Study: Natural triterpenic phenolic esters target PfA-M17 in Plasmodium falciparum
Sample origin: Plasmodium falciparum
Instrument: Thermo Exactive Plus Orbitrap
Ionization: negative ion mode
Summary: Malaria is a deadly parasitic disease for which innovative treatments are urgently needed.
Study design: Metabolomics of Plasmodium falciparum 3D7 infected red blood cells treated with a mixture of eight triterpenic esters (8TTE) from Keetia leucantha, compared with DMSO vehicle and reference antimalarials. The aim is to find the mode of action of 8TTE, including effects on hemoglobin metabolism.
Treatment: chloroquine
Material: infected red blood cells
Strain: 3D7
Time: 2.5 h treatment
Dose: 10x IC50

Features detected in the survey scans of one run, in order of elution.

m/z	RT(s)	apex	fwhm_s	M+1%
269.038	757	1.2e6	6	9
264.048	757	8.1e5	6	11
161.081	757	5.2e5	19	-
358.125	758	6.2e5	9	17
133.014	759	4.7e6	3	-
197.079	759	4.6e6	7	-
444.209	759	6.6e5	5	15
316.212	759	5.2e5	14	19
177.076	759	3.0e6	35	-
172.097	760	3.8e6	5	-
230.176	760	2.3e6	73	-
174.956	760	6.1e5	13	-
227.176	760	6.1e5	27	13
296.183	761	1.1e6	10	17
273.095	761	5.5e5	9	12
282.207	761	4.8e5	35	20
141.055	761	1.5e6	17	8
152.071	761	8.5e5	5	-
193.096	762	5.4e5	17	-
215.017	764	2.9e6	3	-
243.048	764	1.5e6	7	10
275.021	765	3.6e6	6	9
274.025	765	9.3e5	5	8
267.035	765	7.2e5	5	12
159.010	765	4.5e5	9	-
289.017	765	2.6e6	5	8
154.996	766	4.3e5	7	-
147.032	768	5.8e5	4	-
303.033	768	5.2e5	3	-
173.081	769	4.5e6	8	-
172.097	769	2.1e6	6	-
229.032	769	1.1e6	5	9
169.011	769	1.0e6	5	-
289.037	769	6.2e5	5	-
257.064	769	5.7e5	5	-
245.114	770	9.9e5	5	12
172.098	771	2.2e6	17	-
145.050	771	1.5e6	7	6
261.054	771	1.2e6	6	11
218.139	772	3.6e6	11	-
230.176	773	2.1e6	18	-
200.165	773	2.0e6	21	-
223.019	773	4.9e5	17	-
244.191	773	4.0e6	16	14
197.079	773	3.0e6	7	-
251.051	773	7.5e5	16	9
245.034	773	6.2e5	18	9
279.082	773	4.6e5	15	-
302.099	774	1.5e6	5	12
296.183	774	9.8e5	15	16
218.139	774	3.5e6	12	-
245.139	774	7.5e5	20	-
210.150	774	6.2e5	17	-
219.087	775	9.1e5	17	-
209.058	776	9.3e5	18	-
236.023	777	1.7e6	5	8
259.129	777	1.1e6	6	12
216.051	777	9.8e5	5	8
268.191	777	7.4e5	15	15
390.285	777	4.9e5	16	-
275.202	777	4.3e5	17	-
373.306	777	4.3e5	18	26
185.081	777	4.9e5	8	-
276.198	778	1.8e6	18	-
115.040	779	9.0e5	14	-
362.120	780	7.9e5	5	15
334.089	780	4.8e5	5	15
202.108	781	2.2e6	21	10
147.066	781	1.0e6	15	-
280.131	781	9.3e5	17	-
258.207	781	4.1e6	15	15
117.055	781	1.8e6	20	6
256.191	781	1.5e6	15	15
262.129	781	1.1e6	24	12
290.160	781	8.3e5	17	16
238.085	781	7.5e5	13	12
131.035	781	4.3e5	19	-
145.087	783	2.9e6	19	-
288.217	784	4.8e6	20	15
231.062	784	4.2e6	2	-
157.050	784	1.2e6	10	8
188.056	785	4.7e6	5	7
245.077	786	3.3e6	6	10
306.066	788	2.8e6	7	23
917.218	788	1.4e6	6	82
386.094	788	4.7e5	7	-
243.062	789	2.0e6	5	9
633.125	791	1.1e6	10	21
161.045	791	5.6e5	7	-
554.122	792	8.6e5	6	21
240.160	792	6.3e5	8	17
221.066	793	6.1e5	6	-
233.102	794	4.3e6	3	-
159.066	794	3.5e6	10	8
417.198	794	7.5e5	6	18
232.046	795	2.5e6	6	8
376.135	795	2.0e6	6	15
166.996	795	9.9e5	6	-
338.066	795	4.8e6	6	10
158.082	795	7.0e5	7	9
218.066	796	1.5e6	6	9
112.985	796	8.0e5	10	-
229.200	797	3.0e6	15	7
290.214	797	2.3e6	13	15
245.077	797	1.4e6	6	10
143.035	797	5.5e5	7	-
131.071	798	1.2e6	17	-
189.076	798	4.8e5	10	-
174.956	799	3.3e6	7	-
387.322	799	4.9e5	14	22
154.087	800	7.6e5	25	-
289.217	800	5.5e5	12	-
129.019	800	3.7e6	6	5
143.071	800	3.7e6	10	8
304.176	800	1.9e6	27	17
246.061	800	1.7e6	5	10
187.097	800	1.2e6	6	11
156.103	800	1.1e6	27	-
209.058	800	6.2e5	26	9
141.017	801	4.6e6	24	-
244.155	801	3.6e6	22	13
197.079	801	2.1e6	23	9
200.165	801	1.3e6	28	-
280.131	801	1.3e6	20	13
219.087	801	7.8e5	24	-
310.199	801	4.4e5	14	-
332.207	801	8.7e5	24	19
401.338	801	4.6e5	16	28
218.139	802	3.3e6	22	-
316.151	802	9.3e5	6	12
364.081	803	5.1e5	6	14
145.050	803	1.7e6	10	-
230.066	803	7.3e5	6	11
175.024	803	6.2e5	5	-
373.172	804	5.6e5	6	18
242.212	805	3.3e6	16	15
304.229	805	5.4e5	16	-
228.051	805	4.9e5	6	-
273.095	805	4.6e5	9	-
260.150	806	1.2e6	27	15
275.088	806	1.6e6	5	12
191.096	806	7.5e5	9	-
473.134	806	5.5e5	6	19
191.088	807	7.9e5	6	-
191.096	807	5.6e5	7	-
205.035	807	4.5e5	6	-
443.123	808	8.3e5	6	20
268.191	808	5.8e5	20	-
230.175	810	4.3e6	13	-
265.082	810	1.2e6	5	13
302.197	810	7.6e5	25	17
147.030	810	5.6e5	8	-
341.244	810	5.1e5	55	-
274.165	811	2.3e6	29	15
382.100	811	2.2e6	5	14
129.055	811	7.2e5	12	-
196.938	812	4.7e5	16	-
218.139	812	3.4e6	10	-
233.158	812	9.1e5	16	-
288.181	812	8.0e5	33	16
272.223	812	5.5e5	13	17
230.175	813	4.8e6	6	13
402.010	813	4.7e6	5	10
268.132	813	1.1e6	12	12
335.210	813	5.6e5	10	21
292.176	813	5.0e5	16	-
243.123	813	4.6e5	8	16
359.254	814	1.1e6	14	18
299.233	814	9.0e5	12	19
149.009	814	7.4e5	5	-
141.055	814	8.7e5	8	9
286.165	814	5.4e5	14	17
289.165	815	1.3e6	18	16
429.019	815	4.5e5	6	11
216.051	815	1.7e6	4	10
245.077	815	9.4e5	4	9
443.123	815	7.1e5	5	-
417.162	815	6.4e5	5	19
259.056	815	4.5e5	4	-
317.027	815	4.3e5	3	-
199.006	816	6.1e5	4	-
604.069	816	4.7e6	6	17
587.028	816	7.9e5	5	16
115.003	817	2.2e6	5	4
111.008	817	7.2e5	2	-
191.014	817	5.7e5	7	11
143.071	818	3.5e6	9	9
399.009	818	8.3e5	5	9
184.985	818	5.5e5	3	-
217.015	819	9.1e5	5	-
905.042	819	5.2e5	3	24
368.998	819	2.8e6	4	6
138.970	819	6.4e5	2	-
173.009	820	2.7e6	5	6
302.533	820	1.4e6	5	20
111.008	820	1.3e6	3	6
168.990	820	4.7e5	5	-
741.010	820	3.5e6	3	20
366.983	820	1.3e6	4	7
782.036	820	1.1e6	3	20
